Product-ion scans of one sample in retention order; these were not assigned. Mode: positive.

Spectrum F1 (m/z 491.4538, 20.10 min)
(131.024, 5%)
(132.995, 8%)
(136.053, 8%)
(143.102, 7%)
(149.034, 7%)
(158.977, 17%)
(215.162, 5%)
(216.942, 10%)
(218.935, 8%)
(219.042, 6%)
(220.038, 5%)
(221.078, 5%)
(245.990, 6%)
(249.040, 7%)
(267.181, 5%)
(270.050, 5%)
(273.138, 6%)
(279.177, 8%)
(344.060, 6%)
(344.382, 6%)
(347.299, 8%)
(365.061, 7%)
(444.390, 8%)
(445.326, 6%)
(488.414, 27%)
(489.345, 8%)
(489.412, 8%)
(491.454, 100%)

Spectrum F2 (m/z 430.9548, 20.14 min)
(125.073, 5%)
(157.003, 8%)
(158.979, 100%)
(162.061, 7%)
(175.052, 10%)
(175.102, 6%)
(182.145, 5%)
(211.116, 5%)
(221.181, 4%)
(226.972, 89%)
(228.068, 6%)
(239.014, 5%)
(263.186, 4%)
(287.128, 6%)
(293.014, 6%)
(312.340, 6%)
(319.328, 5%)
(336.166, 5%)
(342.033, 6%)
(371.216, 7%)
(387.227, 5%)
(389.248, 4%)
(390.202, 4%)
(391.196, 5%)
(413.145, 6%)
(428.347, 19%)
(429.273, 5%)
(429.362, 28%)

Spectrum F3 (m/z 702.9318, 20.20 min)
(95.096, 3%)
(151.167, 1%)
(158.978, 20%)
(159.017, 2%)
(160.989, 1%)
(162.070, 1%)
(163.076, 2%)
(224.108, 1%)
(226.973, 100%)
(227.980, 5%)
(243.963, 1%)
(294.971, 6%)
(301.160, 1%)
(303.003, 2%)
(360.807, 2%)
(362.961, 12%)
(363.968, 2%)
(430.959, 7%)
(431.979, 2%)
(447.270, 2%)
(455.271, 2%)
(471.380, 1%)
(494.894, 2%)
(563.558, 2%)
(565.317, 1%)
(666.923, 1%)
(699.562, 3%)
(700.015, 1%)

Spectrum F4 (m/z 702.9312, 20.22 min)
(118.982, 2%)
(131.020, 1%)
(158.978, 20%)
(162.064, 1%)
(176.994, 1%)
(207.828, 1%)
(226.973, 100%)
(227.044, 1%)
(227.983, 3%)
(256.988, 2%)
(294.003, 1%)
(294.969, 5%)
(298.060, 2%)
(301.003, 1%)
(362.963, 11%)
(363.043, 1%)
(377.275, 1%)
(387.038, 2%)
(430.954, 7%)
(461.274, 1%)
(497.272, 1%)
(499.012, 2%)
(502.996, 1%)
(545.565, 1%)
(563.560, 3%)
(583.441, 1%)
(627.486, 1%)
(699.534, 1%)

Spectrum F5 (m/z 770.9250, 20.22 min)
(158.978, 19%)
(163.050, 2%)
(200.976, 3%)
(202.033, 2%)
(216.946, 2%)
(226.927, 2%)
(226.972, 100%)
(227.043, 2%)
(227.980, 3%)
(228.972, 2%)
(234.928, 2%)
(294.969, 5%)
(298.060, 2%)
(300.999, 2%)
(301.172, 2%)
(302.039, 2%)
(319.180, 2%)
(362.961, 36%)
(363.971, 4%)
(377.285, 2%)
(420.921, 2%)
(424.933, 2%)
(428.004, 2%)
(430.957, 21%)
(432.961, 2%)
(491.461, 2%)
(714.697, 2%)
(768.713, 2%)

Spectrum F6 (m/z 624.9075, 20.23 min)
(158.978, 8%)
(200.974, 1%)
(216.944, 8%)
(218.936, 3%)
(226.973, 15%)
(284.938, 1%)
(290.950, 2%)
(329.990, 2%)
(331.994, 1%)
(333.984, 1%)
(352.930, 2%)
(353.993, 2%)
(394.011, 3%)
(414.021, 2%)
(416.010, 1%)
(416.994, 1%)
(456.033, 3%)
(476.039, 2%)
(478.035, 5%)
(479.037, 2%)
(496.042, 1%)
(540.056, 12%)
(541.058, 3%)
(558.072, 5%)
(622.000, 1%)
(622.089, 100%)
(623.093, 21%)

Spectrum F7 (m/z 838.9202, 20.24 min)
(158.978, 9%)
(162.069, 1%)
(167.030, 1%)
(200.973, 2%)
(226.973, 100%)
(227.976, 4%)
(228.977, 3%)
(251.045, 1%)
(285.038, 2%)
(291.238, 1%)
(294.965, 12%)
(298.042, 2%)
(336.962, 2%)
(354.933, 2%)
(362.960, 47%)
(363.958, 4%)
(364.969, 2%)
(420.920, 2%)
(426.952, 1%)
(430.900, 1%)
(430.958, 30%)
(431.963, 3%)
(498.944, 9%)
(566.934, 3%)
(567.945, 2%)
(636.146, 1%)
(673.168, 1%)
(707.118, 1%)

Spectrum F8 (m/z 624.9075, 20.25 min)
(126.004, 1%)
(158.979, 6%)
(190.948, 1%)
(216.944, 12%)
(218.938, 3%)
(226.974, 17%)
(269.968, 1%)
(289.966, 1%)
(290.021, 1%)
(350.986, 1%)
(351.997, 2%)
(352.935, 3%)
(362.963, 2%)
(372.002, 1%)
(394.006, 3%)
(414.022, 1%)
(416.008, 2%)
(456.033, 4%)
(458.035, 2%)
(476.036, 6%)
(477.034, 1%)
(478.034, 6%)
(479.033, 2%)
(540.057, 15%)
(558.076, 6%)
(602.120, 1%)
(622.089, 100%)
(623.091, 22%)

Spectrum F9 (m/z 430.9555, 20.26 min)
(137.083, 10%)
(158.979, 100%)
(159.987, 6%)
(161.030, 3%)
(165.039, 5%)
(206.874, 5%)
(219.090, 5%)
(222.980, 3%)
(224.036, 3%)
(226.972, 91%)
(243.043, 5%)
(297.072, 3%)
(299.192, 4%)
(317.207, 4%)
(334.247, 4%)
(339.380, 4%)
(363.139, 3%)
(387.259, 4%)
(389.212, 4%)
(429.366, 13%)

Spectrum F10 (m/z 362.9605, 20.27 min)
(158.979, 100%)
(162.063, 7%)
(203.164, 7%)
(226.972, 35%)
(305.160, 7%)
(361.180, 5%)

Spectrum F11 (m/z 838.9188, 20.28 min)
(147.022, 1%)
(158.976, 8%)
(159.963, 1%)
(200.971, 1%)
(226.973, 100%)
(227.977, 3%)
(228.979, 2%)
(254.968, 1%)
(294.021, 2%)
(294.968, 13%)
(297.020, 2%)
(298.050, 1%)
(328.016, 1%)
(354.936, 2%)
(362.963, 36%)
(363.967, 2%)
(377.282, 1%)
(430.953, 30%)
(431.952, 3%)
(432.963, 2%)
(481.237, 1%)
(498.949, 8%)
(513.272, 1%)
(565.026, 1%)
(566.946, 5%)
(634.890, 1%)
(634.931, 1%)
(707.234, 1%)

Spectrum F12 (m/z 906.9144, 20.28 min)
(158.978, 9%)
(172.016, 1%)
(186.881, 1%)
(216.945, 2%)
(225.031, 1%)
(226.973, 100%)
(227.972, 3%)
(242.951, 3%)
(294.971, 7%)
(295.975, 1%)
(321.950, 1%)
(352.933, 2%)
(362.960, 51%)
(363.965, 3%)
(430.954, 49%)
(431.954, 4%)
(434.039, 1%)
(472.943, 2%)
(498.946, 14%)
(500.945, 2%)
(502.040, 2%)
(513.253, 1%)
(556.918, 1%)
(566.948, 12%)
(634.936, 6%)
(635.011, 2%)
(702.928, 2%)
(844.870, 2%)

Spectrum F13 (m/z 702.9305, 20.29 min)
(158.979, 22%)
(226.973, 100%)
(227.975, 3%)
(228.974, 2%)
(294.965, 4%)
(362.959, 12%)
(430.957, 5%)
(673.191, 1%)

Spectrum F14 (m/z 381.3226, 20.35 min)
(103.132, 5%)
(112.090, 10%)
(126.102, 8%)
(167.003, 5%)
(175.050, 6%)
(176.059, 4%)
(178.102, 5%)
(178.145, 4%)
(180.122, 5%)
(197.144, 5%)
(206.136, 7%)
(207.115, 5%)
(212.168, 5%)
(225.175, 24%)
(234.135, 24%)
(235.136, 13%)
(273.185, 5%)
(279.203, 14%)
(291.198, 51%)
(292.200, 10%)
(293.201, 6%)
(305.230, 5%)
(306.250, 6%)
(308.238, 4%)
(322.239, 15%)
(336.257, 61%)
(337.265, 7%)
(381.321, 100%)

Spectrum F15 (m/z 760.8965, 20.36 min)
(158.979, 26%)
(167.992, 5%)
(200.971, 11%)
(216.944, 31%)
(217.944, 5%)
(218.938, 15%)
(219.126, 5%)
(222.133, 3%)
(226.972, 100%)
(227.974, 7%)
(228.978, 4%)
(268.987, 6%)
(283.010, 6%)
(284.035, 4%)
(294.972, 5%)
(352.937, 6%)
(362.959, 10%)
(372.974, 3%)
(410.884, 3%)
(420.922, 13%)
(422.920, 4%)
(430.959, 12%)
(479.387, 3%)
(485.922, 3%)
(491.000, 5%)
(560.231, 4%)
(583.050, 3%)
(617.213, 3%)

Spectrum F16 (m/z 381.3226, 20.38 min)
(126.103, 10%)
(138.071, 4%)
(149.077, 7%)
(160.121, 7%)
(164.150, 4%)
(166.104, 7%)
(168.115, 7%)
(178.103, 10%)
(180.118, 8%)
(206.144, 6%)
(225.188, 4%)
(234.132, 32%)
(235.137, 6%)
(235.166, 6%)
(236.146, 5%)
(263.159, 7%)
(265.180, 6%)
(279.199, 24%)
(280.194, 4%)
(291.196, 52%)
(292.197, 5%)
(293.209, 6%)
(295.061, 4%)
(318.239, 4%)
(322.247, 5%)
(336.260, 100%)
(337.262, 28%)
(381.322, 78%)

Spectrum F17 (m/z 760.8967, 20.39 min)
(158.976, 24%)
(176.080, 6%)
(206.186, 3%)
(216.944, 43%)
(217.948, 6%)
(218.130, 4%)
(218.943, 10%)
(226.971, 100%)
(227.978, 4%)
(247.166, 4%)
(267.142, 3%)
(283.007, 3%)
(284.938, 8%)
(294.967, 5%)
(352.934, 20%)
(354.924, 9%)
(362.964, 11%)
(365.165, 4%)
(420.927, 14%)
(430.967, 4%)
(440.033, 3%)
(440.997, 3%)
(474.967, 3%)
(485.030, 4%)
(545.193, 4%)
(658.886, 3%)
(673.573, 4%)
(757.589, 4%)

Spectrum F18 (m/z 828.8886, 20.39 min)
(140.079, 8%)
(158.980, 9%)
(174.952, 10%)
(186.008, 8%)
(200.969, 8%)
(216.944, 36%)
(218.943, 8%)
(226.913, 8%)
(226.973, 100%)
(242.944, 11%)
(251.054, 8%)
(286.093, 7%)
(294.965, 10%)
(330.206, 7%)
(352.930, 48%)
(354.928, 14%)
(362.958, 27%)
(404.949, 8%)
(420.923, 33%)
(422.913, 12%)
(424.991, 9%)
(430.955, 9%)
(469.933, 7%)
(488.928, 7%)
(529.403, 7%)
(556.920, 16%)
(711.512, 7%)
(760.548, 8%)

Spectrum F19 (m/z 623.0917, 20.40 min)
(158.977, 10%)
(216.944, 20%)
(226.973, 27%)
(269.965, 11%)
(283.005, 6%)
(288.960, 8%)
(289.981, 6%)
(290.954, 7%)
(309.977, 6%)
(329.983, 6%)
(331.991, 11%)
(351.987, 11%)
(352.057, 6%)
(373.992, 7%)
(394.006, 22%)
(412.010, 8%)
(414.021, 9%)
(416.009, 15%)
(456.036, 14%)
(457.032, 6%)
(476.040, 17%)
(478.034, 47%)
(540.057, 94%)
(541.062, 13%)
(558.065, 43%)
(559.072, 8%)
(621.441, 6%)
(623.090, 100%)

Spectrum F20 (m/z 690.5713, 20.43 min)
(97.108, 6%)
(109.112, 12%)
(123.129, 5%)
(140.080, 6%)
(147.011, 4%)
(150.076, 5%)
(156.060, 5%)
(158.979, 17%)
(216.943, 21%)
(221.239, 5%)
(226.974, 38%)
(237.251, 11%)
(239.259, 11%)
(240.255, 5%)
(278.083, 4%)
(280.288, 12%)
(281.291, 7%)
(282.299, 6%)
(311.283, 6%)
(313.300, 6%)
(432.320, 6%)
(451.302, 4%)
(488.686, 4%)
(547.518, 5%)
(549.538, 100%)
(550.541, 47%)
(551.552, 9%)
(651.529, 4%)

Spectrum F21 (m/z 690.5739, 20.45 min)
(97.043, 3%)
(107.097, 2%)
(123.127, 3%)
(135.131, 3%)
(138.079, 2%)
(139.155, 2%)
(149.149, 2%)
(153.147, 2%)
(158.977, 3%)
(192.098, 3%)
(216.941, 6%)
(219.239, 3%)
(226.972, 15%)
(237.248, 5%)
(239.262, 9%)
(280.293, 13%)
(311.288, 4%)
(313.297, 4%)
(383.044, 2%)
(383.249, 2%)
(420.919, 2%)
(430.956, 2%)
(547.523, 3%)
(548.524, 2%)
(549.539, 100%)
(550.543, 40%)
(551.549, 15%)
(552.551, 4%)

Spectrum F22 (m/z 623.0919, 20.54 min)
(267.967, 4%)
(269.964, 5%)
(287.977, 5%)
(289.972, 9%)
(290.955, 6%)
(291.968, 6%)
(292.950, 4%)
(329.988, 4%)
(331.986, 16%)
(351.994, 10%)
(353.984, 7%)
(372.008, 5%)
(373.996, 5%)
(394.009, 28%)
(395.999, 7%)
(412.025, 4%)
(414.015, 16%)
(416.014, 14%)
(416.995, 4%)
(456.033, 19%)
(458.027, 8%)
(476.039, 23%)
(478.035, 43%)
(479.029, 5%)
(540.057, 98%)
(541.057, 13%)
(558.068, 31%)
(623.091, 100%)

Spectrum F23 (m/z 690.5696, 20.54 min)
(135.129, 18%)
(159.004, 6%)
(175.082, 5%)
(219.101, 7%)
(239.260, 6%)
(270.268, 6%)
(283.048, 6%)
(311.284, 8%)
(314.030, 6%)
(360.743, 6%)
(393.025, 6%)
(395.300, 6%)
(413.178, 7%)
(414.925, 6%)
(429.980, 6%)
(442.665, 6%)
(446.334, 6%)
(490.154, 6%)
(530.814, 6%)
(538.535, 6%)
(549.542, 100%)
(550.542, 42%)
(551.547, 17%)
(554.700, 6%)
(581.997, 5%)
(604.024, 6%)
(628.047, 9%)
(636.844, 6%)

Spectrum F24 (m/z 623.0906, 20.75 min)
(274.959, 5%)
(287.975, 4%)
(289.969, 5%)
(291.963, 4%)
(329.988, 5%)
(331.983, 10%)
(351.991, 7%)
(353.991, 4%)
(374.000, 4%)
(394.005, 17%)
(396.004, 5%)
(414.014, 15%)
(416.014, 13%)
(456.032, 20%)
(458.028, 5%)
(476.039, 20%)
(478.034, 36%)
(479.033, 4%)
(540.057, 91%)
(541.060, 12%)
(558.068, 28%)
(559.068, 4%)
(623.089, 100%)

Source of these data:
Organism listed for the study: Colostethus panamansis
MS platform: maXis
Study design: Bacterial isolates cultured from the skin of Panamanian rocket frogs were extracted and profiled by LC-MS/MS to map metabolites onto a 3D frog model. Isolates come from dorsal and ventral body regions of four frogs. Controls include an R2A medium blank and pure compounds.
Sample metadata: extract: ethyl acetate; setting: ventral skin; medium: R2A broth
Project: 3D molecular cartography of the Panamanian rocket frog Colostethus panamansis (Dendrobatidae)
